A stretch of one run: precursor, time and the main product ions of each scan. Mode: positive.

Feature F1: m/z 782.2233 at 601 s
117.0966 (969), 157.1284 (470), 175.1374 (755), 186.1291 (516), 380.2489 (638), 389.2575 (658), 409.2681 (698), 438.2917 (891), 447.2947 (737), 467.3107 (828), 496.3345 (999), 505.3352 (794), 525.3515 (719), 554.3766 (617), 563.3783 (720), 621.4197 (656), 679.4596 (597), 737.4991 (758)

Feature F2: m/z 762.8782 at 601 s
117.0977 (912), 175.1382 (849), 186.1286 (596), 380.2485 (538), 389.2547 (681), 409.2685 (690), 438.2913 (815), 447.2968 (656), 467.3108 (999), 496.3313 (973), 505.3386 (853), 525.3510 (494), 554.3688 (528), 563.3783 (653), 583.3953 (503), 621.4169 (772), 679.4606 (611), 737.5063 (866)

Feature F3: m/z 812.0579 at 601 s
87.0514 (999), 99.0863 (185), 115.0831 (156), 117.0981 (458), 157.1293 (236), 175.1377 (203), 203.1340 (234), 233.1801 (152), 373.2426 (137), 431.2853 (140), 453.2977 (155), 467.3085 (175), 482.3180 (140), 505.3347 (156), 525.3507 (145), 598.4040 (158), 709.4626 (156), 737.5068 (138)

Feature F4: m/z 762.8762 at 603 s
117.0973 (999), 157.1100 (559), 175.1372 (628), 380.2484 (574), 389.2504 (595), 409.2738 (527), 438.2908 (912), 438.7930 (444), 447.2991 (719), 467.3093 (638), 496.3311 (741), 505.3354 (572), 525.3534 (468), 525.8517 (517), 563.3737 (565), 621.4194 (677), 679.4609 (575), 737.5024 (745)

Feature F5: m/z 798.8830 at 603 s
99.0872 (148), 117.0977 (202), 157.1276 (95), 175.1375 (112), 233.1786 (99), 389.2552 (116), 402.2630 (103), 431.2835 (125), 438.2877 (155), 467.3151 (96), 496.3325 (125), 518.3443 (131), 518.8468 (92), 525.3572 (147), 737.4993 (104), 781.5352 (110), 795.5396 (153), 798.8868 (999)

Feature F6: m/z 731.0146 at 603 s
87.0510 (242), 115.0828 (283), 117.0976 (264), 157.1289 (585), 175.1389 (266), 186.1292 (135), 215.1659 (230), 226.9620 (148), 371.2430 (131), 679.4621 (163), 710.4728 (163), 710.7297 (316), 710.9810 (260), 727.4767 (663), 727.9800 (999), 728.2473 (305), 728.4861 (676), 728.9854 (343)

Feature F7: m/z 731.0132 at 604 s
87.0516 (181), 99.0869 (388), 117.0975 (195), 133.0927 (176), 157.1287 (600), 175.1379 (232), 233.1815 (148), 563.3703 (150), 710.7296 (309), 710.9857 (210), 711.2342 (160), 727.4723 (604), 727.9757 (999), 728.2505 (273), 728.4872 (418), 728.7537 (143), 728.9999 (226), 729.5068 (133)

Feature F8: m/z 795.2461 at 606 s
99.0886 (424), 117.0966 (999), 175.1383 (797), 233.1806 (519), 409.2652 (427), 431.2817 (544), 433.2802 (442), 438.2909 (628), 447.2946 (580), 460.3022 (524), 489.3213 (584), 496.3354 (636), 505.3392 (461), 518.3450 (514), 547.3663 (663), 723.4929 (448), 737.5062 (555), 793.5012 (755)

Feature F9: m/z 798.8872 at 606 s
99.0866 (79), 117.0991 (110), 402.2609 (95), 409.2660 (99), 431.2830 (128), 433.2758 (97), 438.2885 (83), 438.7903 (86), 447.2904 (88), 460.3032 (97), 467.3090 (143), 489.3275 (120), 496.3333 (98), 518.3422 (98), 547.3655 (104), 554.3729 (81), 795.5459 (143), 798.8854 (999)

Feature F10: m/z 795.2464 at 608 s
99.0877 (477), 117.0980 (999), 157.1286 (575), 175.1392 (599), 233.1779 (456), 373.2415 (394), 402.2628 (619), 409.2678 (532), 431.2874 (581), 438.2890 (658), 460.3069 (524), 489.3273 (574), 496.3309 (581), 505.3394 (384), 518.3459 (420), 576.3856 (476), 737.5051 (388), 793.4965 (527)

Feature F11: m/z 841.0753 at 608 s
87.0516 (999), 115.0816 (288), 117.0972 (618), 157.1265 (234), 175.1382 (266), 200.1256 (196), 203.1322 (480), 229.1467 (169), 233.1809 (413), 261.1737 (276), 341.1991 (166), 475.2976 (203), 521.3329 (166), 591.3907 (166), 783.5377 (700), 783.8774 (714), 784.2115 (566), 784.5489 (342)

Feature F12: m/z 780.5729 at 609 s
117.0972 (738), 175.1386 (559), 233.1790 (522), 380.2491 (469), 389.2551 (582), 409.2689 (691), 438.2903 (868), 447.2964 (622), 467.3124 (999), 467.8127 (433), 496.3303 (928), 505.3357 (606), 525.3520 (739), 554.3717 (479), 563.3768 (443), 621.4205 (487), 679.4600 (569), 737.5010 (631)

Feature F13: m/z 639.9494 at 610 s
87.0505 (930), 133.0905 (485), 191.1313 (525), 351.2310 (514), 429.2882 (599), 430.8409 (445), 447.2970 (645), 460.3009 (485), 467.3121 (674), 475.3160 (457), 496.3266 (999), 525.3547 (474), 525.8593 (605), 563.3802 (434), 579.3683 (434), 591.3873 (457), 620.4094 (571), 637.4194 (719)

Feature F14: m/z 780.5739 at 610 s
117.0977 (838), 175.1394 (718), 380.2489 (707), 389.2527 (579), 409.2698 (842), 438.2899 (992), 447.2977 (809), 467.3123 (999), 467.8127 (691), 496.3332 (879), 505.3379 (706), 525.3541 (813), 554.3757 (561), 563.3777 (674), 583.3967 (610), 621.4196 (732), 679.4641 (538), 737.5030 (687)

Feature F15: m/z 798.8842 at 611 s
99.0873 (93), 117.0985 (118), 157.1259 (109), 175.1390 (178), 402.2612 (88), 431.2811 (95), 438.2950 (115), 447.2908 (94), 460.3023 (100), 467.3069 (87), 489.3256 (119), 496.3318 (99), 547.3633 (121), 576.3879 (94), 621.4177 (92), 781.5275 (95), 795.5488 (158), 798.8857 (999)

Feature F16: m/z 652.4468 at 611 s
226.9581 (108), 380.2504 (108), 391.2331 (138), 409.2636 (116), 409.7753 (119), 410.2690 (189), 439.2790 (124), 467.3115 (177), 496.3292 (115), 525.3532 (229), 525.8431 (106), 554.3790 (107), 555.3642 (107), 583.4002 (155), 613.4053 (139), 649.4131 (163), 649.4464 (148), 652.4445 (999)

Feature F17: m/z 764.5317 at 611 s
99.0866 (111), 115.0824 (84), 117.0968 (163), 175.1380 (127), 380.2471 (87), 438.2867 (163), 438.7957 (107), 447.2927 (116), 467.3093 (123), 496.3310 (91), 496.8347 (109), 525.3538 (96), 563.3809 (94), 679.4648 (127), 737.4955 (99), 762.5130 (999), 763.0151 (831), 764.5271 (889)

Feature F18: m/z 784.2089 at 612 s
117.0966 (140), 175.1377 (111), 186.1296 (112), 380.2506 (119), 389.2533 (148), 409.2717 (204), 438.2928 (207), 447.2935 (142), 467.3135 (213), 496.3322 (187), 496.8327 (132), 505.3359 (112), 525.3564 (167), 554.3773 (155), 583.3962 (117), 679.4592 (138), 737.5050 (148), 784.2109 (999)

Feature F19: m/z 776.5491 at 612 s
87.0513 (545), 117.0978 (999), 157.1288 (594), 175.1376 (669), 186.1284 (465), 233.1791 (570), 389.2544 (442), 409.2703 (510), 438.2931 (690), 447.2950 (767), 467.3139 (730), 496.3315 (504), 505.3350 (662), 525.3555 (480), 563.3814 (634), 621.4184 (684), 679.4624 (678), 737.5038 (499)

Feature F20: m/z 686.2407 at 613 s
115.0808 (637), 117.0978 (860), 157.1287 (516), 175.1411 (999), 380.2469 (538), 389.2516 (545), 402.2620 (450), 409.2695 (494), 465.3079 (465), 467.3218 (560), 467.8105 (432), 496.3350 (538), 518.3510 (666), 547.3594 (659), 554.3822 (498), 554.8847 (527), 562.3725 (432), 683.4554 (432)

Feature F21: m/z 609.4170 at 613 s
87.0501 (61), 233.1812 (65), 240.9227 (58), 362.8304 (74), 452.7953 (46), 487.3229 (49), 588.3959 (76), 609.4144 (999)

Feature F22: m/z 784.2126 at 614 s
117.0971 (182), 380.2501 (117), 389.2526 (121), 409.2691 (218), 438.2901 (288), 447.2955 (172), 467.3122 (284), 467.8139 (155), 496.3327 (217), 496.8353 (134), 525.3554 (185), 525.8560 (121), 554.3739 (167), 563.3775 (130), 583.3956 (132), 679.4625 (124), 737.5032 (156), 784.2115 (999)

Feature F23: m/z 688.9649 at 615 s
99.0859 (151), 175.1372 (181), 226.9544 (160), 233.1801 (215), 409.7708 (166), 438.2919 (180), 446.2935 (163), 467.3058 (154), 468.3109 (180), 489.3259 (196), 525.3563 (314), 577.3795 (147), 583.3967 (176), 679.4623 (149), 686.1321 (142), 686.4604 (146), 687.4603 (180), 688.9674 (999)

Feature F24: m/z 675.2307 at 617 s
87.0505 (659), 117.0963 (812), 175.1386 (992), 389.2539 (565), 409.2708 (872), 438.2929 (561), 447.2943 (479), 467.3069 (861), 468.3074 (486), 496.3295 (917), 525.3471 (707), 554.3730 (670), 563.3758 (550), 583.3936 (999), 621.4151 (517), 672.7955 (820), 673.1175 (692), 673.4558 (505)

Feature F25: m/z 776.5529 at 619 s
108.0918 (454), 115.0816 (443), 117.0967 (999), 175.1382 (757), 186.1300 (479), 233.1791 (505), 389.2543 (517), 409.2689 (429), 438.2904 (578), 447.2964 (529), 467.3125 (703), 496.3327 (654), 505.3349 (551), 525.3536 (514), 554.3748 (491), 621.4175 (620), 679.4580 (525), 737.5015 (678)

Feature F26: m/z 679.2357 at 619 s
117.0987 (75), 351.2231 (54), 409.7838 (64), 438.2877 (117), 447.2963 (81), 467.3165 (112), 496.3331 (81), 496.8316 (74), 525.3514 (74), 525.8538 (104), 554.3753 (75), 554.8785 (70), 563.3708 (99), 583.3986 (66), 613.4185 (55), 677.4099 (356), 677.4539 (704), 677.7090 (999)

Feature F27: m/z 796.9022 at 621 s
117.0977 (970), 157.1280 (556), 175.1379 (999), 186.1319 (456), 233.1805 (835), 380.2508 (435), 438.2941 (758), 460.3044 (629), 467.3143 (649), 489.8244 (514), 496.3316 (639), 505.3355 (545), 525.3514 (601), 525.8562 (439), 576.3773 (448), 621.4215 (643), 737.5014 (437), 793.4889 (703)

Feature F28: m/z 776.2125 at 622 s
99.0863 (467), 115.0808 (411), 117.0977 (999), 157.1280 (363), 175.1384 (818), 186.1297 (414), 233.1793 (438), 389.2544 (426), 438.2890 (429), 447.2952 (593), 467.3087 (375), 496.3284 (414), 505.3382 (515), 525.3525 (428), 563.3771 (536), 621.4159 (503), 679.4577 (491), 737.4997 (626)

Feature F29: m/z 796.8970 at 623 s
99.0870 (613), 117.0977 (999), 175.1381 (714), 233.1804 (513), 380.2522 (572), 380.7536 (408), 438.2886 (436), 447.2986 (547), 467.3091 (482), 496.3311 (494), 525.3561 (452), 621.4187 (457), 679.4603 (532), 723.4833 (413), 737.5056 (580), 781.5320 (421), 793.4893 (752), 794.4817 (467)

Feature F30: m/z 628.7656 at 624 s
90.9851 (124), 117.0985 (171), 158.9681 (86), 175.1391 (60), 186.1271 (51), 226.9625 (53), 233.1795 (49), 313.2040 (52), 322.8720 (59), 362.8242 (65), 438.2924 (63), 467.3136 (55), 525.3508 (57), 554.3663 (56), 583.8964 (64), 625.4010 (120), 625.9144 (52), 628.7609 (999)

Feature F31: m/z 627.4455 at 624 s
90.9830 (380), 117.0968 (999), 175.1384 (404), 216.9242 (370), 226.9561 (923), 233.1786 (246), 313.2033 (310), 355.0768 (255), 373.7466 (355), 438.2794 (316), 447.2943 (337), 482.3153 (237), 487.3226 (273), 505.3433 (331)

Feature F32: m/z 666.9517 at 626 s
87.0520 (133), 99.0865 (117), 117.0976 (127), 157.1285 (152), 158.9696 (192), 175.1375 (141), 226.9555 (342), 389.2533 (213), 435.9489 (118), 438.7968 (166), 439.2806 (112), 439.7774 (125), 496.3331 (179), 554.8667 (193), 563.3755 (130), 663.4416 (199), 663.9496 (113), 666.9540 (999)

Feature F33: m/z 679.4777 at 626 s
175.1378 (101), 380.2510 (86), 409.2649 (77), 438.2901 (102), 439.2833 (64), 467.3111 (86), 467.8162 (69), 496.3346 (87), 496.8319 (65), 525.3514 (66), 554.3701 (75), 554.8783 (71), 676.4565 (69), 677.4102 (490), 677.4586 (658), 677.7101 (999), 677.8594 (65), 677.9607 (888)

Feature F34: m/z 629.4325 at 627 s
115.0818 (87), 117.0983 (186), 158.9716 (152), 175.1396 (177), 186.1271 (110), 226.9537 (224), 233.1731 (83), 313.2024 (124), 389.2521 (92), 429.2845 (88), 438.8021 (87), 447.3007 (100), 467.3165 (94), 496.3344 (86), 525.3531 (103), 569.3755 (92), 612.4187 (87), 629.4295 (999)

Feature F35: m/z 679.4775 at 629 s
117.0965 (64), 175.1366 (60), 409.2685 (115), 438.2915 (75), 489.3194 (63), 496.3318 (79), 525.3519 (74), 548.3541 (72), 554.3719 (73), 554.8741 (66), 563.3839 (62), 675.9476 (58), 677.3430 (62), 677.4130 (390), 677.4551 (679), 677.7086 (990), 677.7874 (60), 677.9624 (999)

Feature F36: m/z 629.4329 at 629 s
81.0404 (76), 90.9852 (176), 115.0804 (112), 117.0967 (120), 158.9691 (205), 226.9548 (208), 313.1971 (139), 322.8708 (91), 380.2519 (100), 389.2587 (90), 409.2703 (172), 447.2933 (113), 496.3391 (76), 505.3356 (104), 525.3510 (121), 554.8698 (74), 622.4166 (77), 629.4316 (999)

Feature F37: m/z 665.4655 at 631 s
87.0522 (381), 117.0975 (498), 158.9707 (337), 175.1374 (381), 226.9554 (999), 410.2667 (340), 417.2626 (379), 419.2606 (337), 438.2851 (449), 439.2881 (363), 468.3008 (345), 496.3304 (558), 525.3506 (472), 554.3796 (568), 555.3596 (441), 583.4000 (397), 663.2033 (503), 663.4413 (454)

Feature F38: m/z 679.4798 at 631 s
186.1310 (63), 380.2462 (63), 389.2564 (112), 409.2707 (97), 467.3110 (120), 489.3201 (61), 496.3333 (152), 525.3525 (107), 554.3638 (76), 554.8836 (61), 563.3813 (60), 583.3949 (92), 583.8940 (78), 677.4139 (433), 677.4559 (796), 677.7076 (999), 677.8056 (92), 677.9585 (980)

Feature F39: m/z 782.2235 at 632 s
117.0975 (819), 175.1384 (850), 186.1301 (527), 233.1803 (520), 380.2479 (592), 409.2706 (907), 438.2894 (999), 447.2943 (817), 467.3117 (745), 496.3314 (695), 496.8346 (515), 505.3352 (520), 525.3527 (752), 554.3742 (686), 563.3776 (590), 621.4172 (603), 679.4606 (634), 737.5037 (736)

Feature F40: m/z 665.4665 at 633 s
87.0507 (491), 108.0924 (551), 117.0982 (325), 158.9664 (482), 175.1379 (712), 226.9563 (999), 380.2490 (328), 397.2528 (316), 400.2650 (313), 409.2642 (316), 439.2791 (330), 460.2989 (335), 496.3267 (714), 497.3292 (318), 525.3488 (475), 662.4488 (311), 662.7941 (610), 663.4435 (698)

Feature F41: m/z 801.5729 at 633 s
117.0976 (648), 226.9557 (527), 380.2473 (466), 438.2912 (592), 447.2961 (496), 467.3075 (433), 496.3322 (704), 505.3374 (567), 525.3577 (427), 563.3833 (420), 621.4196 (429), 783.5532 (423), 783.8758 (601), 795.5408 (460), 798.2183 (855), 798.5541 (999), 798.8811 (735), 799.2225 (451)

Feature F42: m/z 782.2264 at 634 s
117.0978 (639), 175.1388 (517), 233.1809 (447), 380.2513 (410), 409.2709 (396), 438.2910 (781), 447.2952 (852), 467.3134 (632), 496.3328 (999), 505.3369 (577), 525.3513 (671), 554.3746 (571), 554.8773 (378), 563.3803 (473), 583.3986 (380), 621.4174 (501), 679.4622 (477), 737.4989 (550)

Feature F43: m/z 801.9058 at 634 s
117.0977 (575), 186.1299 (310), 380.2488 (457), 447.2960 (377), 467.3143 (515), 496.3350 (542), 525.3553 (394), 554.3735 (555), 583.3950 (391), 621.4213 (337), 679.4576 (435), 737.5091 (386), 783.5364 (448), 783.8733 (415), 798.2226 (389), 798.5541 (999), 798.8888 (731), 799.5556 (376)

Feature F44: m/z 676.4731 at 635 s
115.0805 (467), 117.0979 (714), 175.1387 (716), 313.2062 (465), 351.2309 (431), 409.2715 (763), 438.2877 (775), 447.3000 (810), 467.3167 (611), 467.8127 (563), 496.3335 (999), 525.3524 (440), 525.8513 (478), 554.3796 (878), 577.3780 (566), 606.3949 (523), 641.4405 (521), 667.4304 (453)

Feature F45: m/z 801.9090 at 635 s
87.0517 (590), 117.0968 (726), 157.1274 (574), 175.1385 (606), 409.2714 (665), 438.2925 (619), 447.2942 (646), 467.3098 (999), 496.3342 (556), 505.3357 (591), 525.3523 (579), 554.3752 (665), 679.4526 (597), 783.5466 (633), 783.8834 (753), 795.5466 (633), 798.5527 (947), 798.8808 (710)

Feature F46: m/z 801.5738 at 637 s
115.0828 (538), 117.0979 (976), 175.1392 (802), 389.2522 (534), 409.2718 (549), 438.2906 (545), 438.7926 (514), 467.3090 (973), 496.3356 (744), 525.3543 (999), 525.8508 (508), 554.3757 (567), 583.3934 (566), 621.4208 (644), 679.4585 (570), 737.5013 (542), 795.5446 (598), 798.5577 (611)

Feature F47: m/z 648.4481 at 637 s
81.0400 (67), 117.0974 (64), 158.9714 (43), 175.1386 (80), 184.8916 (63), 216.9265 (56), 233.1777 (92), 234.1840 (45), 313.2002 (42), 331.2088 (39), 429.2892 (58), 447.2969 (44), 525.3578 (43), 563.3742 (40), 645.4408 (70), 646.4333 (98), 646.9364 (112), 648.4455 (999)

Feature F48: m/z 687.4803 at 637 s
108.0932 (540), 117.0965 (705), 175.1390 (765), 409.2703 (610), 447.2976 (519), 467.3094 (501), 496.3310 (999), 505.3374 (549), 525.3527 (860), 525.8521 (658), 554.3640 (510), 599.3909 (636), 621.4250 (934), 641.4315 (523), 653.4113 (501), 667.2031 (735), 679.4604 (653), 685.4565 (519)

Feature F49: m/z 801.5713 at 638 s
117.0970 (999), 157.1277 (518), 175.1397 (442), 389.2532 (474), 409.2700 (725), 438.2950 (796), 447.2939 (721), 467.3132 (546), 467.8162 (454), 496.3329 (700), 525.3535 (743), 525.8547 (504), 554.3704 (616), 563.3764 (478), 583.3918 (452), 679.4630 (517), 737.5027 (639), 795.5457 (467)

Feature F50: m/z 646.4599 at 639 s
99.0861 (237), 117.0978 (449), 175.1390 (286), 186.1323 (215), 215.1501 (266), 233.1789 (387), 389.2461 (225), 409.2661 (343), 438.7906 (225), 447.2906 (291), 467.3139 (264), 487.3184 (340), 505.3427 (225), 644.4442 (849), 644.6877 (999), 644.9456 (952)

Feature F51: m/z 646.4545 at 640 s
117.0956 (235), 158.9708 (175), 175.1370 (352), 186.1295 (190), 233.1800 (186), 313.2087 (166), 389.2497 (333), 446.2892 (167), 447.3004 (260), 467.3199 (167), 511.3344 (164), 525.8634 (160), 612.4292 (179), 621.4219 (194), 632.7659 (152), 644.4371 (927), 644.6929 (999), 644.9389 (647)

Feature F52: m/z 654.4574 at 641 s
90.9855 (493), 117.0944 (394), 216.9277 (394), 226.9583 (999), 438.2907 (488), 446.2874 (493), 467.8100 (417), 496.3314 (488), 504.3315 (408), 525.3539 (663), 554.3810 (582), 563.3727 (426), 583.4007 (515), 620.9250 (439), 621.4256 (502), 637.4143 (421), 651.4389 (609), 652.4405 (417)

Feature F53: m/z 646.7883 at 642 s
81.0389 (165), 87.0515 (161), 117.0968 (248), 158.9705 (157), 175.1372 (187), 176.0717 (170), 186.1288 (320), 216.9270 (397), 308.9169 (170), 371.2444 (242), 429.2839 (236), 496.3346 (263), 505.3337 (193), 644.4358 (601), 644.6365 (180), 644.6901 (685), 644.9413 (999), 645.1959 (307)

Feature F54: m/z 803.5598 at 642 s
117.0968 (124), 233.1808 (115), 380.2496 (107), 389.2533 (133), 409.2711 (176), 438.2879 (237), 438.7910 (120), 447.2974 (112), 467.3136 (233), 496.3322 (169), 496.8337 (119), 505.3382 (108), 525.3544 (181), 554.3730 (121), 563.3796 (120), 583.3990 (117), 795.5461 (134), 803.5598 (999)

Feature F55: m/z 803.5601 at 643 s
117.0974 (138), 175.1378 (107), 380.2484 (150), 389.2555 (112), 409.2685 (140), 409.7728 (107), 438.2919 (275), 447.2962 (196), 467.3122 (262), 467.8160 (160), 496.3302 (235), 496.8350 (145), 525.3542 (153), 525.8538 (153), 554.3733 (156), 737.5020 (179), 795.5451 (144), 803.5581 (999)

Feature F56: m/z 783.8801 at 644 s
117.0967 (101), 157.1263 (71), 409.2662 (77), 409.7708 (82), 438.2931 (153), 438.7948 (75), 447.2921 (139), 467.3129 (109), 496.3337 (130), 496.8321 (75), 525.3536 (90), 554.3734 (118), 554.8722 (87), 563.3734 (85), 621.4164 (70), 679.4586 (104), 737.5080 (123), 783.8801 (999)

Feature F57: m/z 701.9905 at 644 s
117.0981 (194), 133.0925 (155), 175.1380 (218), 186.1283 (156), 226.9556 (966), 362.9299 (247), 409.2722 (210), 438.2874 (174), 439.2777 (157), 447.2921 (155), 496.3314 (176), 698.4551 (916), 698.9551 (999), 699.4606 (685), 699.7256 (396), 699.9794 (504), 700.2239 (294), 700.4852 (209)

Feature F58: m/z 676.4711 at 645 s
117.0969 (570), 380.2462 (589), 389.2545 (889), 409.2739 (650), 438.2909 (680), 447.2961 (999), 467.3139 (699), 468.3169 (498), 496.3304 (513), 505.3353 (638), 519.3303 (684), 525.3566 (676), 548.3688 (536), 583.3994 (676), 609.3754 (547), 612.4220 (657), 621.4229 (798), 641.4279 (540)

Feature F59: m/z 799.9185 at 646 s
99.0867 (660), 117.0976 (835), 175.1382 (673), 186.1314 (540), 389.2553 (685), 409.2705 (679), 438.2909 (970), 447.2946 (874), 467.3111 (900), 496.3334 (999), 496.8361 (550), 505.3371 (704), 525.3510 (951), 554.3713 (799), 583.3987 (640), 621.4166 (570), 679.4636 (653), 795.5413 (687)

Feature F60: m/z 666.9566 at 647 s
117.0978 (213), 158.9698 (97), 175.1391 (184), 226.9532 (186), 409.2731 (95), 438.2908 (90), 439.2825 (86), 447.2989 (97), 467.3153 (112), 467.8133 (80), 496.3339 (94), 496.8318 (103), 525.3497 (85), 554.3783 (81), 583.3921 (101), 583.8960 (84), 584.3853 (92), 666.9532 (999)

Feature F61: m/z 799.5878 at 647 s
117.0974 (731), 233.1794 (452), 380.2479 (493), 409.2700 (720), 409.7707 (451), 438.2949 (930), 438.7951 (464), 447.2940 (545), 467.3106 (999), 467.8149 (673), 496.3318 (741), 505.3377 (679), 525.3561 (747), 554.3756 (609), 554.8759 (516), 583.3990 (503), 621.4178 (566), 795.5391 (707)

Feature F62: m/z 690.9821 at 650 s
87.0511 (368), 117.0973 (578), 175.1387 (259), 226.9587 (463), 351.2271 (312), 447.3004 (260), 467.3125 (323), 496.8386 (274), 525.3585 (491), 554.3724 (631), 583.3889 (267), 667.4626 (300), 667.7916 (284), 688.4640 (723), 688.7170 (999), 688.9639 (931), 689.2205 (434), 689.4512 (611)

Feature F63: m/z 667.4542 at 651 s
87.0508 (215), 115.0832 (76), 117.0971 (237), 158.9693 (141), 175.1391 (119), 177.1199 (73), 226.9576 (174), 233.1796 (76), 371.2430 (121), 380.2461 (92), 438.7956 (82), 447.2953 (77), 467.3205 (93), 496.3354 (78), 497.3177 (76), 525.3506 (138), 583.4000 (83), 667.4537 (999)

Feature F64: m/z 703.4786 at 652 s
87.0514 (102), 117.0969 (118), 157.1280 (98), 158.9679 (100), 175.1361 (120), 226.9558 (454), 380.2523 (100), 409.2706 (90), 467.3148 (113), 496.3386 (114), 525.3555 (165), 554.3753 (143), 563.3846 (103), 583.3906 (116), 634.4299 (100), 699.9846 (115), 701.1251 (96), 703.4750 (999)

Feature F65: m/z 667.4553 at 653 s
87.0515 (293), 99.0884 (87), 117.0975 (164), 157.1282 (89), 158.9695 (123), 175.1381 (111), 226.9580 (208), 233.1809 (85), 313.2036 (79), 409.7719 (81), 467.3161 (92), 467.8166 (134), 468.3021 (88), 496.3255 (83), 497.3257 (80), 583.3943 (114), 621.4261 (90), 667.4496 (999)

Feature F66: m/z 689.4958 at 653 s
117.0992 (488), 175.1413 (491), 216.9286 (621), 226.9555 (728), 233.1769 (421), 380.2421 (448), 409.2692 (557), 431.2824 (508), 467.3100 (433), 496.3388 (459), 505.3318 (421), 525.3518 (485), 612.4217 (497), 667.4644 (999), 667.7942 (624), 686.4624 (494), 686.7974 (566), 687.4786 (459)

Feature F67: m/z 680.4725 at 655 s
117.0996 (149), 175.1367 (119), 380.2546 (116), 409.2668 (159), 438.2898 (113), 447.2979 (112), 467.3123 (118), 496.3343 (225), 554.3696 (123), 555.3778 (116), 583.3932 (120), 670.4523 (113), 677.4116 (999), 677.7125 (353), 677.9601 (495), 678.2109 (326), 678.4139 (526), 680.4669 (350)

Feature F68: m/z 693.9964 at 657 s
117.0977 (71), 216.9278 (113), 226.9544 (161), 380.2510 (63), 409.2688 (66), 438.2936 (99), 496.3339 (73), 505.3331 (63), 525.3541 (129), 525.8541 (83), 554.3682 (67), 554.8741 (64), 583.3975 (84), 679.4650 (62), 691.4616 (143), 691.9686 (769), 692.2214 (999), 692.4709 (849)

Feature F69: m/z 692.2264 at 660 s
87.0501 (91), 175.1379 (187), 226.9568 (166), 371.2467 (90), 409.2712 (118), 438.2913 (106), 447.2935 (96), 467.3117 (196), 496.3296 (137), 496.8389 (127), 525.3577 (104), 554.3741 (121), 554.8691 (90), 583.8977 (127), 612.4138 (91), 667.4514 (91), 689.4382 (117), 692.2220 (999)

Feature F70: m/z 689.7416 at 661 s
117.0978 (279), 175.1351 (135), 226.9565 (168), 233.1777 (156), 371.2445 (152), 389.2546 (161), 409.2673 (167), 496.3316 (207), 525.3493 (194), 525.8561 (138), 583.3892 (128), 606.3935 (126), 686.1204 (298), 686.4561 (432), 686.7982 (999), 687.1318 (523), 687.4759 (533), 687.8016 (288)

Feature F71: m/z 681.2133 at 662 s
87.0522 (109), 117.0979 (166), 175.1385 (109), 186.1306 (87), 226.9580 (85), 313.2032 (92), 389.2526 (86), 409.2751 (94), 438.2885 (85), 467.8163 (92), 525.3451 (93), 554.3691 (122), 677.4051 (87), 677.7099 (183), 677.9754 (94), 678.4114 (247), 679.4625 (150), 681.2162 (999)

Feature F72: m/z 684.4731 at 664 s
87.0513 (194), 115.0812 (62), 117.0968 (257), 175.1401 (74), 200.1266 (88), 203.1335 (128), 226.9535 (129), 233.1786 (98), 313.2011 (68), 438.7910 (62), 510.3376 (78), 671.4590 (60), 680.9667 (515), 681.2134 (999), 681.4653 (945), 681.7173 (524), 681.9597 (234), 682.2189 (89)

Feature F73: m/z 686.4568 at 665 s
87.0519 (176), 117.0962 (138), 157.1280 (74), 175.1381 (66), 200.1291 (53), 203.1332 (60), 226.9558 (59), 229.1496 (53), 233.1820 (67), 261.1718 (48), 417.2544 (62), 438.2886 (59), 467.3096 (52), 475.2930 (48), 496.3371 (52), 577.3687 (49), 683.4379 (48), 686.4564 (999)

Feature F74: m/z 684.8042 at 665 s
81.0379 (88), 87.0510 (471), 117.0976 (221), 175.1379 (294), 200.1266 (101), 203.1317 (170), 216.9288 (117), 233.1783 (120), 409.2680 (123), 467.3137 (97), 554.3709 (98), 621.4277 (123), 670.7906 (108), 680.9689 (98), 681.2137 (636), 681.4669 (999), 681.7191 (796), 681.9738 (299)

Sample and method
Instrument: impact
Study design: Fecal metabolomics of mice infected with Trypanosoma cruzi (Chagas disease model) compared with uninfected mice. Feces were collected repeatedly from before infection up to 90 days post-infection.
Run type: blank
Method: LC-MS C18 positive ESI, maXis Impact
Accession: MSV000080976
